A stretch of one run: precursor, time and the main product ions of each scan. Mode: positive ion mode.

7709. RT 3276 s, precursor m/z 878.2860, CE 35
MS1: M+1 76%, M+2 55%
peak_mz: 267.0256,281.0808,325.0417,341.0988,355.0751,356.2109,371.0494,428.9117,444.9239,502.9511,504.0029,576.5932,814.4703,815.3477
intensity: 0.18,0.31,0.10,0.16,1.00,0.13,0.31,0.25,0.29,0.15,0.13,0.12,0.46,0.28

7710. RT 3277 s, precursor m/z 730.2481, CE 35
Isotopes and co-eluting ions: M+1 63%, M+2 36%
peak_mz: 222.9973,265.1845,267.1383,281.0976,297.0190,324.9005,341.1382,355.0564,370.9366,429.1224,445.0190,666.3984,667.5864,684.2480
intensity: 0.12,0.04,0.11,0.24,0.11,0.05,0.20,0.33,0.46,1.00,0.87,0.29,0.05,0.18

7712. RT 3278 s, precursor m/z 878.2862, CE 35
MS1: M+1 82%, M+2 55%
peak_mz: 251.1183,267.0455,281.0769,341.0349,355.0988,356.1495,371.0112,428.9687,444.8356,503.0017,576.6008,813.4739,814.4865,815.6002
intensity: 0.07,0.14,0.38,0.17,1.00,0.16,0.24,0.27,0.26,0.19,0.09,0.13,0.40,0.15

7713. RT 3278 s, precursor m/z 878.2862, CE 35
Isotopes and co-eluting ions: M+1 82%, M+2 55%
peak_mz: 264.9892,267.1255,281.2141,341.1056,355.0604,356.0952,371.0867,428.9756,444.9637,446.0609,502.8713,813.9368,814.6979,815.5063
intensity: 0.08,0.17,0.29,0.15,1.00,0.30,0.26,0.29,0.29,0.08,0.20,0.19,0.38,0.21

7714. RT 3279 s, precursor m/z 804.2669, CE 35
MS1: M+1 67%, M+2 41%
peak_mz: 267.2503,281.1368,297.0148,340.9984,355.1476,371.0838,429.0657,445.0993,502.4556,503.0717,518.9830,740.1254,740.8596,785.5922
intensity: 0.12,1.00,0.16,0.37,0.28,0.37,0.54,0.32,0.26,0.69,0.12,0.33,0.16,0.10

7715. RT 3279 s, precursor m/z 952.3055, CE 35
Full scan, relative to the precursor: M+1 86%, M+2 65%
peak_mz: 281.1477,325.1515,341.1526,355.1356,371.0738,415.0065,428.9948,444.8130,502.8058,518.8801,853.2191,888.3975,889.0150,933.7234
intensity: 0.11,0.21,0.41,0.49,0.32,0.05,1.00,0.21,0.12,0.10,0.07,0.15,0.05,0.10

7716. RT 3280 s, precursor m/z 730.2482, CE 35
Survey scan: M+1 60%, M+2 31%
peak_mz: 223.1538,267.1178,281.1665,297.1896,341.1458,355.0478,370.9818,429.0761,444.4412,445.0536,648.9529,666.4016,684.2689,711.3055
intensity: 0.09,0.14,0.23,0.10,0.25,0.30,0.39,1.00,0.13,0.66,0.07,0.28,0.12,0.07

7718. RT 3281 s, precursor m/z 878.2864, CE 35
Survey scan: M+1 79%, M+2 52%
peak_mz: 267.0686,281.0900,341.0093,355.1481,356.1868,371.0273,429.0894,444.9587,502.8413,518.6636,576.9120,813.5708,814.5151,815.5450
intensity: 0.12,0.30,0.15,1.00,0.09,0.32,0.29,0.29,0.19,0.14,0.09,0.10,0.30,0.12

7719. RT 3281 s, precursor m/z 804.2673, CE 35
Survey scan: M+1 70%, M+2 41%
peak_mz: 249.0883,265.0612,267.1431,281.1475,297.0411,341.1053,354.9932,370.9137,429.0683,444.8813,502.4605,503.0912,518.8090,740.4023
intensity: 0.13,0.09,0.16,1.00,0.14,0.30,0.30,0.60,0.71,0.35,0.19,0.59,0.25,0.48

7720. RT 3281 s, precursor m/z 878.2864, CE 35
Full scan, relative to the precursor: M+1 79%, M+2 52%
peak_mz: 267.1286,281.0705,341.1107,355.1135,356.1478,371.1794,428.9724,445.1782,502.8575,518.9118,576.7171,813.9775,814.6700,815.5499
intensity: 0.13,0.34,0.16,1.00,0.16,0.16,0.31,0.20,0.18,0.08,0.10,0.18,0.32,0.18

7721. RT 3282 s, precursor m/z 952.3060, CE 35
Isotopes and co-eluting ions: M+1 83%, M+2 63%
peak_mz: 267.0598,280.9914,325.0749,341.0941,355.1060,370.9385,429.0729,444.8661,693.3924,705.8069,806.3203,851.7261,888.6295,921.7289
intensity: 0.11,0.15,0.23,0.30,0.51,0.18,1.00,0.21,0.04,0.05,0.04,0.05,0.32,0.05

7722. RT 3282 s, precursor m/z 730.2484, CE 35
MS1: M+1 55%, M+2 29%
peak_mz: 223.0161,267.1817,281.1616,297.0112,341.0391,355.1082,371.0602,429.0388,444.8314,518.8752,649.8535,666.1433,667.0029,684.1562
intensity: 0.11,0.10,0.22,0.10,0.12,0.29,0.40,1.00,0.62,0.04,0.09,0.20,0.20,0.10

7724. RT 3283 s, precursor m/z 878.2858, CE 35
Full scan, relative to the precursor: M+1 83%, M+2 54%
peak_mz: 267.0915,281.1047,341.1055,355.0237,356.1887,371.0677,428.9805,444.8899,502.9700,576.0464,576.7500,813.9266,814.7568,815.5917
intensity: 0.17,0.35,0.22,1.00,0.16,0.25,0.25,0.33,0.24,0.06,0.06,0.15,0.25,0.08

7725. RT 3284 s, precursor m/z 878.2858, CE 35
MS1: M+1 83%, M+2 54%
peak_mz: 266.9458,281.0223,297.0579,325.0044,340.9990,355.0948,356.1868,371.1036,429.0219,444.8516,502.7653,813.9438,814.8012,815.7278
intensity: 0.20,0.38,0.09,0.14,0.24,1.00,0.32,0.19,0.35,0.34,0.26,0.19,0.55,0.12

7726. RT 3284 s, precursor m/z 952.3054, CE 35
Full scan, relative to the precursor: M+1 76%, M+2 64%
peak_mz: 281.1188,325.1968,341.1122,355.1419,370.1412,371.0245,429.0550,444.9683,502.7563,518.9040,653.3107,887.5768,888.5480,933.6306
intensity: 0.13,0.33,0.26,0.75,0.06,0.41,1.00,0.27,0.08,0.08,0.08,0.06,0.21,0.08

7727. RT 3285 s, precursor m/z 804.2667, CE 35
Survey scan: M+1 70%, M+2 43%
peak_mz: 249.0926,265.1134,267.1154,281.1344,297.1611,324.9742,341.0880,355.0413,370.9859,429.0289,445.0395,502.9088,740.2962,786.6500
intensity: 0.08,0.16,0.18,1.00,0.14,0.23,0.33,0.34,0.43,0.39,0.34,0.80,0.49,0.10

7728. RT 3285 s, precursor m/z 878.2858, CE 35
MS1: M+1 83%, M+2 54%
peak_mz: 281.2660,355.0709,356.1299,357.2148,370.9496,429.1094,430.0015,444.8819,445.9568,503.0436,503.8763,815.1345,816.1207,816.9267
intensity: 0.42,1.00,0.65,0.27,0.29,0.40,0.29,0.32,0.33,0.25,0.24,0.48,0.67,0.21

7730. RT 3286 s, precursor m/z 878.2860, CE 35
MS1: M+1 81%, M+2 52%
peak_mz: 267.0690,281.1299,324.9607,341.1053,355.0648,356.0631,371.0141,429.0151,444.8694,503.0299,576.7528,814.6337,815.6691,831.0888
intensity: 0.12,0.32,0.10,0.15,1.00,0.14,0.24,0.24,0.26,0.17,0.10,0.31,0.17,0.10

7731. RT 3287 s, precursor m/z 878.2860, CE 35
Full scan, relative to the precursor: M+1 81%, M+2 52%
peak_mz: 267.0805,281.1606,341.1374,355.0947,356.1613,371.0511,428.9841,444.8047,446.2134,502.9045,518.9297,813.9239,814.6094,815.5542
intensity: 0.23,0.29,0.18,1.00,0.24,0.19,0.24,0.34,0.12,0.21,0.08,0.13,0.55,0.19

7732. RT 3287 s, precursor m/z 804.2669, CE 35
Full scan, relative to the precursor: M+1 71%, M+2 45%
peak_mz: 249.1181,250.9734,267.1101,281.1072,297.0187,341.1774,355.0033,370.9869,415.0372,429.0938,444.9959,502.8042,518.8099,740.4756
intensity: 0.17,0.10,0.26,1.00,0.12,0.32,0.33,0.46,0.09,0.47,0.42,0.93,0.25,0.38

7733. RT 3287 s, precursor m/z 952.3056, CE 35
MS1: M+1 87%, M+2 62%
peak_mz: 281.0839,325.1255,341.1571,355.1501,370.8847,429.0912,445.1078,502.8987,667.4331,870.0866,877.5683,888.1866,888.8709,933.4163
intensity: 0.12,0.31,0.39,0.67,0.27,1.00,0.22,0.13,0.05,0.05,0.10,0.24,0.06,0.10

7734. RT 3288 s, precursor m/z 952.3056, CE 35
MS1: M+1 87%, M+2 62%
peak_mz: 281.1600,325.0567,341.1412,342.1108,355.1870,356.1170,370.9014,429.0172,430.1396,444.9573,445.9790,502.5607,888.0634,889.2173
intensity: 0.19,0.07,0.26,0.09,0.38,0.09,0.20,1.00,0.30,0.16,0.08,0.06,0.15,0.19

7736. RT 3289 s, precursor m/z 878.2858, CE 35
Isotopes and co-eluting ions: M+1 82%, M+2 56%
peak_mz: 267.0676,281.0322,325.1616,341.0840,355.0359,356.0974,370.9256,428.9930,444.9360,502.9394,518.9163,813.2988,814.3913,815.5435
intensity: 0.18,0.33,0.09,0.16,1.00,0.18,0.24,0.29,0.23,0.13,0.06,0.08,0.26,0.16

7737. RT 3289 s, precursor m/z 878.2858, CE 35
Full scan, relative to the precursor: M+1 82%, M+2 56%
peak_mz: 267.1246,281.2219,341.0487,355.1282,356.1292,371.1022,428.9520,444.8008,502.8482,518.6880,576.7769,813.3928,814.5613,815.4651
intensity: 0.08,0.28,0.19,1.00,0.12,0.20,0.20,0.27,0.22,0.08,0.11,0.07,0.49,0.15

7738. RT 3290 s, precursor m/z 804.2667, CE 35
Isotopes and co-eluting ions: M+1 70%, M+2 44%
peak_mz: 249.1295,251.1239,267.1097,281.1101,297.1667,341.1205,355.0620,371.0354,429.0399,444.9376,502.8826,518.8161,740.2669,741.0323
intensity: 0.15,0.15,0.15,0.99,0.21,0.43,0.32,0.50,0.63,0.70,1.00,0.20,0.44,0.20

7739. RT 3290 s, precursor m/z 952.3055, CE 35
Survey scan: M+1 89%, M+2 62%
peak_mz: 281.1684,325.1856,341.1255,354.9727,371.0549,429.0786,444.5058,445.1183,502.7264,852.3809,870.4226,888.1567,888.7985,934.3504
intensity: 0.15,0.12,0.38,0.32,0.14,1.00,0.05,0.23,0.05,0.07,0.05,0.07,0.11,0.07

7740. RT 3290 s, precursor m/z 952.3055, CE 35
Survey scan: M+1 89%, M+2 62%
peak_mz: 267.0840,281.0364,325.1904,341.0919,342.0712,355.0385,371.1076,429.0275,430.0627,444.8631,502.9715,887.2466,888.4681,889.5325
intensity: 0.09,0.16,0.26,0.38,0.08,0.51,0.22,1.00,0.16,0.22,0.12,0.09,0.31,0.21

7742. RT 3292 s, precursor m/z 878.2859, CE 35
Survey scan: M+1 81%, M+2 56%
peak_mz: 267.0631,281.0714,325.0437,341.0062,355.0974,356.2097,370.9995,429.0226,444.8831,503.0118,576.5405,813.6595,814.5224,815.6071
intensity: 0.14,0.37,0.06,0.12,1.00,0.13,0.25,0.25,0.27,0.21,0.12,0.18,0.36,0.12

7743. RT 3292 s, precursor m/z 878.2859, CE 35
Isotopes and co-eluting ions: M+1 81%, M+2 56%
peak_mz: 267.1320,281.2006,325.0593,341.2251,355.0372,356.0439,371.0325,429.0942,444.9534,502.8456,518.8745,576.5601,814.3591,815.5790
intensity: 0.12,0.27,0.13,0.15,1.00,0.23,0.33,0.28,0.27,0.15,0.12,0.16,0.53,0.26

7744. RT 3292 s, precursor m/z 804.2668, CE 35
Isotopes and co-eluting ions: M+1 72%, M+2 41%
peak_mz: 265.1631,266.9858,281.1024,297.0817,341.0067,355.1240,371.0393,428.9809,444.9747,502.3404,503.0247,518.9312,740.4718,741.4274
intensity: 0.12,0.15,1.00,0.13,0.28,0.47,0.44,0.52,0.47,0.15,0.80,0.26,0.40,0.14

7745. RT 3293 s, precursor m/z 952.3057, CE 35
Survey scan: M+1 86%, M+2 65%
peak_mz: 267.0911,281.1162,325.0624,341.1114,355.1503,370.9805,429.0226,444.9084,502.9132,518.9651,851.5529,878.5665,888.2378,933.3200
intensity: 0.07,0.16,0.14,0.35,0.50,0.16,1.00,0.23,0.13,0.11,0.05,0.05,0.35,0.05

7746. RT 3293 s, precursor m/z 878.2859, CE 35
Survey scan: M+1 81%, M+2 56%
peak_mz: 281.1297,282.2050,341.0104,355.0828,355.9991,357.0960,371.0948,428.9791,430.0850,444.9783,502.7972,503.8925,815.4221,816.3192
intensity: 0.68,0.27,0.22,1.00,0.90,0.39,0.37,0.26,0.24,0.26,0.28,0.34,0.99,0.27

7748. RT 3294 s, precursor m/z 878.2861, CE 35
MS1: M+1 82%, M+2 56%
peak_mz: 267.0236,281.0122,325.1224,341.0328,355.0788,356.1484,370.9894,428.9584,444.9534,502.8611,518.7714,813.4206,814.4251,815.4406
intensity: 0.18,0.33,0.11,0.20,1.00,0.12,0.30,0.25,0.34,0.21,0.11,0.14,0.32,0.16

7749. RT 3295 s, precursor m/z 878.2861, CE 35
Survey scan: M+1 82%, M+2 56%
peak_mz: 267.0735,281.0712,325.1306,341.1183,355.1682,356.1812,370.9672,429.0906,430.1284,445.1596,502.8899,814.1078,815.1343,815.8444
intensity: 0.16,0.46,0.12,0.23,1.00,0.26,0.42,0.31,0.09,0.21,0.29,0.34,0.26,0.13

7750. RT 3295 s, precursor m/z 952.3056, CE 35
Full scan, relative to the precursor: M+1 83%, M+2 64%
peak_mz: 266.9642,281.1774,325.0613,341.0422,355.1936,370.9630,429.1313,444.9640,587.9341,821.4290,852.7173,888.4290,905.4939,933.5459
intensity: 0.08,0.11,0.09,0.37,0.51,0.27,1.00,0.24,0.05,0.07,0.05,0.33,0.07,0.05

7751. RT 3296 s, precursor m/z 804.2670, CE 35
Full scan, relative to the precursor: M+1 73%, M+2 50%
peak_mz: 267.1282,281.1859,297.0304,325.1362,341.1826,355.0448,370.9601,415.0786,429.1704,445.0158,502.8930,518.8191,740.4948,785.9075
intensity: 0.24,0.92,0.16,0.12,0.35,0.40,0.47,0.08,0.54,0.43,1.00,0.14,0.43,0.14

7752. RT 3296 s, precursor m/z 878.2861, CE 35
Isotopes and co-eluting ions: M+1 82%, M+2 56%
peak_mz: 281.0620,341.1591,355.1357,356.1332,357.1103,371.0795,372.1806,429.0916,444.8907,445.9825,503.7723,814.7675,815.4820,816.4090
intensity: 0.31,0.23,1.00,0.74,0.18,0.21,0.12,0.29,0.25,0.14,0.12,0.17,0.53,0.23

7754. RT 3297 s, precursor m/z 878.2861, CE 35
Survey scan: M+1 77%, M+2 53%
peak_mz: 267.0851,281.1630,325.0749,341.1181,355.1066,356.1828,371.1124,428.9612,444.9786,502.7300,518.8861,576.6524,814.2966,815.2914
intensity: 0.15,0.33,0.09,0.13,1.00,0.11,0.22,0.22,0.23,0.18,0.09,0.10,0.24,0.18

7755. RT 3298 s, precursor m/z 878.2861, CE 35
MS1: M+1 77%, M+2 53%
peak_mz: 251.1449,267.1542,281.1106,325.0104,341.1374,355.0995,356.0977,371.0635,429.0594,444.9166,502.9287,813.8347,814.5884,815.4384
intensity: 0.13,0.23,0.38,0.12,0.34,1.00,0.25,0.32,0.27,0.16,0.30,0.20,0.28,0.40

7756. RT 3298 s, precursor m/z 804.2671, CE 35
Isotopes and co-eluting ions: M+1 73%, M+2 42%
peak_mz: 251.1370,267.1567,281.0493,296.8902,324.9992,341.1125,355.0306,370.9781,428.9774,444.9178,502.8104,518.6520,739.8365,740.4745
intensity: 0.09,0.15,0.86,0.13,0.10,0.28,0.48,0.50,0.69,0.42,1.00,0.13,0.10,0.31

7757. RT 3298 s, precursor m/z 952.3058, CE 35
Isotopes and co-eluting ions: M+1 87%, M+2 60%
peak_mz: 267.1433,281.1709,325.0598,341.0699,355.1242,370.8496,428.9503,445.0545,856.5387,887.8763,888.7321,906.7529,912.6308,933.6140
intensity: 0.05,0.13,0.24,0.24,0.53,0.15,1.00,0.22,0.04,0.19,0.15,0.06,0.05,0.10

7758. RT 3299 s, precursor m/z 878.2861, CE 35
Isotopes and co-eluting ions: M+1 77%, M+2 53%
peak_mz: 267.1420,281.1694,282.0976,341.0461,355.1120,356.1268,357.1307,371.0352,428.9707,430.0450,503.1104,504.8639,815.3712,816.4467
intensity: 0.25,0.59,0.31,0.26,0.98,0.65,0.29,0.42,0.44,0.32,0.28,0.25,1.00,0.34

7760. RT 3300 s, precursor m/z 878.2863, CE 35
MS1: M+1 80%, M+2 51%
peak_mz: 267.0607,281.1242,325.1069,341.0472,355.1069,356.1627,371.0214,428.9805,444.9588,502.7074,576.6625,813.5200,814.5834,815.6472
intensity: 0.12,0.37,0.09,0.15,1.00,0.15,0.30,0.22,0.27,0.17,0.09,0.11,0.30,0.18

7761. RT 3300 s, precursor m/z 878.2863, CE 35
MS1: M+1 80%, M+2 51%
peak_mz: 267.1793,281.0916,340.9887,355.1138,356.1807,371.0511,372.1405,429.0520,444.9788,502.8548,576.3162,814.2917,814.9387,815.5649
intensity: 0.14,0.34,0.14,1.00,0.19,0.28,0.11,0.21,0.26,0.15,0.11,0.34,0.16,0.27

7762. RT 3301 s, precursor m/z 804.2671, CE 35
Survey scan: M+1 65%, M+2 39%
peak_mz: 249.0925,267.1683,281.0883,297.1350,325.0680,341.1530,355.1608,371.0240,429.1572,444.9375,502.9042,518.8513,740.1157,740.7665
intensity: 0.12,0.19,1.00,0.13,0.13,0.40,0.40,0.46,0.57,0.34,0.68,0.19,0.30,0.14

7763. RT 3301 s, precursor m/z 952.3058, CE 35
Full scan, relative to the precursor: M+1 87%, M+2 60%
peak_mz: 281.2063,325.0767,326.9848,341.1610,355.1799,370.9651,429.0334,445.0302,745.4621,834.3323,870.4161,887.4742,888.2282,888.9268
intensity: 0.16,0.22,0.05,0.39,0.44,0.18,1.00,0.27,0.04,0.06,0.09,0.12,0.12,0.06

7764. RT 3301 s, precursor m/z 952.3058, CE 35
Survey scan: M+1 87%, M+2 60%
peak_mz: 297.1703,325.0455,341.1441,355.0226,356.1941,370.9875,429.0301,430.1013,444.8472,502.7654,871.4963,888.1669,888.9774,934.7190
intensity: 0.07,0.12,0.34,0.45,0.14,0.25,1.00,0.26,0.25,0.08,0.07,0.28,0.12,0.06

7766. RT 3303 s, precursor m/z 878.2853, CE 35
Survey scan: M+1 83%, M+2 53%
peak_mz: 267.1407,281.1196,341.0721,355.0487,356.0836,371.0391,429.0291,444.9843,502.8442,576.4737,797.1641,813.7266,814.6164,815.4397
intensity: 0.17,0.40,0.20,1.00,0.13,0.21,0.22,0.20,0.22,0.11,0.10,0.10,0.32,0.16

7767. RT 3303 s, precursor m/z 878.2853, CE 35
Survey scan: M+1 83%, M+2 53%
peak_mz: 267.0923,281.1075,325.0522,341.0998,355.1151,356.1511,370.9966,429.0485,445.0259,502.7975,779.3814,814.2177,814.8218,815.7916
intensity: 0.12,0.36,0.10,0.17,1.00,0.15,0.17,0.19,0.29,0.19,0.07,0.27,0.32,0.13

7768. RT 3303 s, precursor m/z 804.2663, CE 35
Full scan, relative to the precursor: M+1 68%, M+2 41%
peak_mz: 265.1559,266.9098,281.0995,296.8977,341.0873,355.1347,371.0223,428.9496,444.8544,502.8495,518.8486,739.6137,740.5202,785.8662
intensity: 0.08,0.09,1.00,0.11,0.30,0.28,0.37,0.45,0.40,0.82,0.19,0.08,0.43,0.09

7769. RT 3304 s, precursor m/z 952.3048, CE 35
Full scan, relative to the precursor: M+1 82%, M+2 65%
peak_mz: 281.1251,325.0117,341.0952,355.1044,370.9185,429.0518,444.9644,502.8731,650.7423,798.7910,851.8175,888.7395,905.9208,933.5582
intensity: 0.16,0.21,0.40,0.62,0.19,1.00,0.22,0.11,0.10,0.06,0.08,0.20,0.11,0.07

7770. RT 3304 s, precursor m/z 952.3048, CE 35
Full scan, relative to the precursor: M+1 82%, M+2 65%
peak_mz: 267.0506,281.2714,325.0238,341.0066,355.0646,356.0888,371.0903,428.9835,430.1453,444.9225,502.9759,641.5295,888.4000,889.4520
intensity: 0.07,0.09,0.19,0.29,0.44,0.13,0.18,1.00,0.24,0.19,0.10,0.08,0.38,0.19

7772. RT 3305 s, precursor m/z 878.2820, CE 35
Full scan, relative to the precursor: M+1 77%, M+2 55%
peak_mz: 265.1375,267.0516,281.0744,325.0836,341.0302,355.0222,356.1798,370.9161,429.1166,444.9489,502.8211,813.6362,814.6479,815.5823
intensity: 0.07,0.19,0.34,0.13,0.16,1.00,0.14,0.30,0.22,0.24,0.18,0.12,0.36,0.11

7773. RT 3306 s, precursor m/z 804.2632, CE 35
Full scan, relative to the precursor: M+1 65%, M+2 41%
peak_mz: 249.1224,267.0505,281.0480,297.0847,298.6766,341.0096,355.0895,371.0201,429.0496,444.9694,502.8047,518.7391,739.9598,740.5945
intensity: 0.13,0.17,1.00,0.13,0.15,0.33,0.22,0.39,0.47,0.29,0.76,0.14,0.13,0.32

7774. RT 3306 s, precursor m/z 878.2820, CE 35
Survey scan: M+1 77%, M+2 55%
peak_mz: 267.1277,281.1436,324.9656,340.9988,355.0651,356.1812,371.0380,429.1349,444.8943,502.9868,576.6456,813.9254,814.5891,815.3980
intensity: 0.14,0.27,0.11,0.15,1.00,0.16,0.21,0.28,0.32,0.20,0.12,0.11,0.37,0.13

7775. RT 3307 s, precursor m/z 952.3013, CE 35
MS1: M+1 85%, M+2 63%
peak_mz: 281.2030,325.1411,327.0417,341.1899,355.1225,358.2755,370.9830,429.0045,445.1135,502.7345,863.9221,870.3621,887.4656,888.6041
intensity: 0.17,0.24,0.04,0.45,0.48,0.05,0.30,1.00,0.26,0.07,0.05,0.05,0.07,0.25

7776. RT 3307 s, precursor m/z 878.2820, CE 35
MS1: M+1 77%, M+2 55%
peak_mz: 267.1421,281.1657,355.1096,356.1276,357.0700,371.0437,429.9857,431.0063,444.9469,445.9901,502.8038,815.2761,815.8916,816.7313
intensity: 0.24,0.53,1.00,0.58,0.28,0.33,0.24,0.22,0.21,0.20,0.26,0.24,0.36,0.27

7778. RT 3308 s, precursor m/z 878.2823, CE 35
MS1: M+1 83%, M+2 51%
peak_mz: 267.1739,281.1119,297.0824,341.0338,355.0847,356.1224,370.9387,428.9211,444.9276,502.9016,813.5441,814.5165,815.4479,831.2651
intensity: 0.14,0.30,0.07,0.17,1.00,0.14,0.38,0.23,0.30,0.15,0.15,0.34,0.15,0.08

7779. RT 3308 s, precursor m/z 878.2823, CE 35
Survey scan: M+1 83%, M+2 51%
peak_mz: 267.1232,281.1606,282.0393,325.1860,340.9807,355.0257,356.0899,370.8457,429.1346,444.9551,502.8075,504.0375,814.2711,815.2695
intensity: 0.26,0.42,0.08,0.10,0.18,1.00,0.20,0.37,0.39,0.36,0.08,0.14,0.27,0.45

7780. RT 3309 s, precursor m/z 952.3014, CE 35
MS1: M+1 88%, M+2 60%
peak_mz: 267.2695,281.1570,325.0952,341.1100,355.0252,371.0063,429.0280,445.0154,503.0052,707.4333,870.2029,888.6780,889.6624,920.1520
intensity: 0.07,0.13,0.28,0.48,0.42,0.13,1.00,0.18,0.12,0.05,0.05,0.20,0.04,0.05

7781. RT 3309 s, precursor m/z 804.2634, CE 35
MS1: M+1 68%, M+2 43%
peak_mz: 249.1120,251.0540,267.0804,281.1907,296.9549,341.0931,355.1879,370.9875,428.9872,445.0777,502.9333,518.7903,740.1913,741.0878
intensity: 0.10,0.10,0.23,1.00,0.14,0.42,0.31,0.53,0.65,0.49,0.77,0.20,0.45,0.16

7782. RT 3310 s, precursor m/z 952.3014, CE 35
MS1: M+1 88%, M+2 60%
peak_mz: 267.1119,281.1378,325.1417,327.0186,341.0178,355.1283,356.1367,371.0622,428.9693,429.9971,444.9503,888.1501,889.1300,889.8231
intensity: 0.09,0.14,0.12,0.07,0.36,0.60,0.09,0.25,1.00,0.21,0.38,0.26,0.11,0.14

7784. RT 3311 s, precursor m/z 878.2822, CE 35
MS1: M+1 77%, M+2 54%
peak_mz: 267.1848,281.1650,340.9773,355.0919,356.0796,370.9899,429.0325,444.9747,502.8711,518.9722,795.6274,813.5273,814.5123,815.2996
intensity: 0.17,0.36,0.19,1.00,0.17,0.30,0.29,0.24,0.16,0.08,0.09,0.11,0.30,0.12

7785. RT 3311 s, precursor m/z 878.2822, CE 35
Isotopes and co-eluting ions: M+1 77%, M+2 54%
peak_mz: 267.0024,281.1263,341.1158,355.1000,356.1671,371.0370,429.0104,444.8610,502.4735,503.1141,518.8534,813.9999,814.7264,815.5298
intensity: 0.21,0.28,0.17,1.00,0.14,0.22,0.29,0.18,0.08,0.16,0.08,0.10,0.32,0.19

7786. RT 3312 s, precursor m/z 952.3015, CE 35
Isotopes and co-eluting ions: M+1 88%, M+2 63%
peak_mz: 267.1952,281.0334,325.1406,341.0916,355.1060,358.7654,371.0751,429.0853,445.0392,502.9404,577.2812,851.4780,888.2275,933.5440
intensity: 0.06,0.16,0.28,0.43,0.51,0.08,0.31,1.00,0.19,0.14,0.07,0.11,0.28,0.12

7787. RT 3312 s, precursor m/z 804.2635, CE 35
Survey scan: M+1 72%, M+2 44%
peak_mz: 249.1596,267.2482,281.1555,297.1210,325.0878,341.1332,355.0810,370.9816,429.0964,444.9609,502.8979,518.8231,739.9489,740.6638
intensity: 0.07,0.18,0.90,0.16,0.09,0.27,0.29,0.61,0.67,0.37,1.00,0.18,0.13,0.43

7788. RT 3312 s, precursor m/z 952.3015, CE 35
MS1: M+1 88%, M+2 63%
peak_mz: 281.0416,325.0635,341.1206,355.1643,356.2010,370.8978,428.9932,430.0646,444.8864,502.9411,518.8213,576.1811,888.4181,889.2108
intensity: 0.12,0.15,0.32,0.34,0.10,0.14,1.00,0.23,0.16,0.10,0.10,0.08,0.25,0.10

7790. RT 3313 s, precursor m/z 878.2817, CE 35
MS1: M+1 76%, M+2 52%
peak_mz: 250.9276,267.0121,281.1881,341.1835,355.0886,356.1859,370.9680,428.9807,444.9909,503.0016,518.8171,813.3553,814.2958,815.3876
intensity: 0.07,0.18,0.42,0.15,1.00,0.11,0.37,0.26,0.24,0.23,0.10,0.10,0.28,0.19

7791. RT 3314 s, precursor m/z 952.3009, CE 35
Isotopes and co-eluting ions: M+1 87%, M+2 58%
peak_mz: 281.1719,325.0697,341.0621,355.0585,358.8212,371.0742,428.9175,445.0240,502.4601,519.0820,870.3562,887.9031,888.5660,933.7083
intensity: 0.21,0.21,0.39,0.84,0.08,0.45,1.00,0.20,0.11,0.07,0.10,0.16,0.18,0.14

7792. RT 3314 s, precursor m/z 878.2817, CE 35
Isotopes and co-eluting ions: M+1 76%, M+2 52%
peak_mz: 267.1294,281.1974,325.0668,341.0712,355.1953,356.2122,370.9495,429.0915,445.0101,502.8854,504.1271,518.7738,814.4190,815.5292
intensity: 0.13,0.29,0.10,0.16,1.00,0.16,0.24,0.20,0.29,0.16,0.10,0.14,0.32,0.16

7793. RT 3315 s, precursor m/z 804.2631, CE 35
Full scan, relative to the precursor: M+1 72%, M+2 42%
peak_mz: 265.1396,267.0861,281.1761,298.7981,325.0806,341.0696,355.1028,371.0058,428.9772,445.0386,502.7667,518.8232,739.9528,740.5994
intensity: 0.10,0.23,0.83,0.09,0.07,0.28,0.49,0.66,0.88,0.30,1.00,0.17,0.20,0.24

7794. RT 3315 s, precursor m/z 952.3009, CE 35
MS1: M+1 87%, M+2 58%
peak_mz: 281.1913,325.1429,341.1277,342.1331,355.1097,370.9744,429.0755,430.0767,444.7635,502.8999,518.7980,821.3535,871.5745,888.3979
intensity: 0.20,0.20,0.24,0.08,0.64,0.19,1.00,0.14,0.28,0.15,0.07,0.08,0.07,0.33

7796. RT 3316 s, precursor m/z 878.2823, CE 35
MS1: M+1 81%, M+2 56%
peak_mz: 267.2012,281.0869,325.0945,341.0678,355.0794,356.0600,371.0112,429.0636,444.9034,502.9275,813.3608,814.4812,815.5722,859.3832
intensity: 0.22,0.38,0.12,0.15,1.00,0.13,0.30,0.27,0.33,0.33,0.11,0.44,0.23,0.10

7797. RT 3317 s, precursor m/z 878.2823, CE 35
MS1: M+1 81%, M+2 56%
peak_mz: 251.0022,267.1162,281.1315,341.2086,355.0684,356.1201,370.9263,429.1924,444.9916,445.9196,502.9191,576.6797,814.5997,815.6143
intensity: 0.07,0.20,0.35,0.14,1.00,0.17,0.21,0.19,0.21,0.07,0.18,0.07,0.50,0.24

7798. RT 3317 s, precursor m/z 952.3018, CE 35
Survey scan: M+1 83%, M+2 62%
peak_mz: 267.0634,281.1146,325.0610,341.1509,355.0652,370.9868,429.0734,444.9517,503.1193,518.8552,693.3273,888.3911,906.6522,933.1877
intensity: 0.07,0.20,0.09,0.30,0.52,0.25,1.00,0.18,0.05,0.05,0.03,0.20,0.05,0.06

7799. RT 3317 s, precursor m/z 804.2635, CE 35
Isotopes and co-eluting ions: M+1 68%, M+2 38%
peak_mz: 249.1529,267.2007,281.1620,297.0352,341.1364,355.2072,370.9698,429.1055,444.5451,445.1910,502.9022,518.6846,740.2563,740.8765
intensity: 0.12,0.15,1.00,0.18,0.37,0.37,0.54,0.62,0.14,0.22,0.97,0.20,0.25,0.13

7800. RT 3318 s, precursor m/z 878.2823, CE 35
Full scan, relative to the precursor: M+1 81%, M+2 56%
peak_mz: 267.1446,281.1956,282.1432,355.1011,356.0666,357.0566,371.0580,429.0186,430.0107,445.0125,445.9899,502.8420,815.4435,816.5925
intensity: 0.19,0.40,0.17,1.00,0.77,0.33,0.25,0.19,0.21,0.23,0.26,0.19,0.44,0.47

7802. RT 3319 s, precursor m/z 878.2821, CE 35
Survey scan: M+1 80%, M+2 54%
peak_mz: 267.0264,281.0890,325.1961,341.1691,355.0296,356.1794,371.0339,429.0184,444.9556,502.9026,813.2166,814.3422,815.5998,858.5313
intensity: 0.19,0.44,0.13,0.19,1.00,0.11,0.33,0.33,0.23,0.29,0.11,0.34,0.17,0.11

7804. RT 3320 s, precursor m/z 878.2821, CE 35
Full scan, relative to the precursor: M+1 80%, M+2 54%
peak_mz: 267.0455,281.0980,325.0227,341.0015,355.1610,356.1582,370.9714,429.0288,444.8230,446.0010,502.9884,813.9141,814.8278,815.7630
intensity: 0.22,0.36,0.12,0.17,1.00,0.19,0.35,0.23,0.38,0.14,0.17,0.16,0.35,0.30

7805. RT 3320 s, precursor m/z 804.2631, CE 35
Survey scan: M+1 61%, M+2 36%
peak_mz: 265.1473,267.0118,281.1262,296.9923,341.1478,355.1384,370.9836,415.3241,429.1231,444.9465,502.8398,518.9653,740.3810,786.6916
intensity: 0.11,0.20,1.00,0.19,0.33,0.31,0.50,0.10,0.46,0.42,0.84,0.22,0.64,0.12

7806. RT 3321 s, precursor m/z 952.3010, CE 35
peak_mz: 281.1486,296.9213,325.1938,341.0753,355.0573,371.0832,429.0545,444.7962,704.6665,735.6780,742.4707,888.4033,892.9713,933.4206
intensity: 0.10,0.06,0.17,0.31,0.37,0.31,1.00,0.21,0.05,0.05,0.06,0.30,0.06,0.15

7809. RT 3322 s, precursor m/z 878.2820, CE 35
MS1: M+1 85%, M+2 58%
peak_mz: 267.1323,281.1606,297.0022,325.0193,340.9321,355.1712,371.0431,429.1346,445.0795,503.1433,518.3386,635.6481,814.4568,831.5915
intensity: 0.14,0.34,0.07,0.08,0.25,1.00,0.22,0.24,0.21,0.17,0.05,0.05,0.47,0.06

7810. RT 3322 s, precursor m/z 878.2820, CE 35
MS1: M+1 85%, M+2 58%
peak_mz: 267.1140,281.1511,282.1683,341.0100,355.0593,356.2479,371.0687,429.0544,445.0101,503.0343,519.4952,813.9224,814.7582,815.7341
intensity: 0.13,0.35,0.13,0.15,1.00,0.19,0.31,0.28,0.26,0.22,0.09,0.10,0.40,0.15

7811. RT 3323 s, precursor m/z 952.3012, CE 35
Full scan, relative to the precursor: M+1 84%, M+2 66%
peak_mz: 281.0812,325.0847,341.1124,355.0677,370.9486,429.1387,444.9071,503.1228,852.4896,888.1479,905.6380,907.4299,933.4385,935.5342
intensity: 0.12,0.20,0.41,0.37,0.20,1.00,0.30,0.07,0.07,0.19,0.07,0.07,0.07,0.06

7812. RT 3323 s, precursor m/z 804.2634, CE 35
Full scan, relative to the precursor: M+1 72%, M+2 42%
peak_mz: 267.0331,281.1624,297.0071,325.0694,341.2039,355.1267,371.0520,429.1060,444.9030,502.8282,518.5643,739.5255,740.5362,786.6735
intensity: 0.20,1.00,0.20,0.07,0.34,0.18,0.59,0.59,0.30,0.80,0.09,0.09,0.38,0.07

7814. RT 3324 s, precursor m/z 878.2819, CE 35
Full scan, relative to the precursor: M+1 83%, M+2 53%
peak_mz: 267.0338,281.0836,325.0013,341.0540,355.0528,356.1946,370.9910,429.0186,444.8586,502.8785,518.8193,813.3184,814.4162,815.4966
intensity: 0.15,0.36,0.11,0.14,1.00,0.15,0.32,0.17,0.29,0.21,0.12,0.14,0.37,0.15

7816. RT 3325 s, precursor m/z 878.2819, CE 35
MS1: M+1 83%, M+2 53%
peak_mz: 267.1064,281.0381,282.0504,341.1287,355.0596,356.0691,370.8272,429.0820,444.8416,502.8407,576.5124,814.1048,815.1218,815.8322
intensity: 0.18,0.29,0.11,0.11,1.00,0.30,0.36,0.35,0.30,0.17,0.11,0.23,0.34,0.09

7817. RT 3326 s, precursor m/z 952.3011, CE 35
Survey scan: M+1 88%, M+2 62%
peak_mz: 267.0588,281.0924,325.1567,341.1798,355.1658,358.7095,371.1077,429.0182,444.8613,518.9578,870.5577,887.5420,888.3908,933.4316
intensity: 0.10,0.19,0.31,0.41,0.58,0.06,0.27,1.00,0.25,0.10,0.06,0.11,0.13,0.07

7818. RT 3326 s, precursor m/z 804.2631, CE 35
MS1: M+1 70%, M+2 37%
peak_mz: 249.0892,265.1009,266.9937,281.1139,297.1408,341.0663,355.1088,371.0979,429.0717,444.9614,502.8848,518.8717,740.4097,758.2336
intensity: 0.08,0.08,0.18,0.90,0.17,0.18,0.28,0.38,0.73,0.36,1.00,0.18,0.31,0.15

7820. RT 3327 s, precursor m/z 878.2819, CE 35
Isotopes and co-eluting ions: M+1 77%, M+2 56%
peak_mz: 251.0868,267.0262,281.1203,325.0865,341.0844,355.0269,356.0982,370.9576,429.0094,444.8845,502.9128,592.5519,814.4970,815.5729
intensity: 0.07,0.17,0.42,0.10,0.11,1.00,0.18,0.37,0.23,0.34,0.21,0.07,0.37,0.15

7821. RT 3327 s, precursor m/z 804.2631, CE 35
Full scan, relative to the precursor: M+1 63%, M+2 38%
peak_mz: 267.1427,281.2210,297.0309,341.0895,355.2250,370.9463,429.0614,444.8986,502.1017,502.8627,518.8263,740.5234,757.6240,785.6855
intensity: 0.24,1.00,0.21,0.48,0.37,0.65,0.63,0.61,0.14,0.92,0.20,0.51,0.14,0.14

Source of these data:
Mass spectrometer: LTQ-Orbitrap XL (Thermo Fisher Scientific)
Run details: blank injection
Title: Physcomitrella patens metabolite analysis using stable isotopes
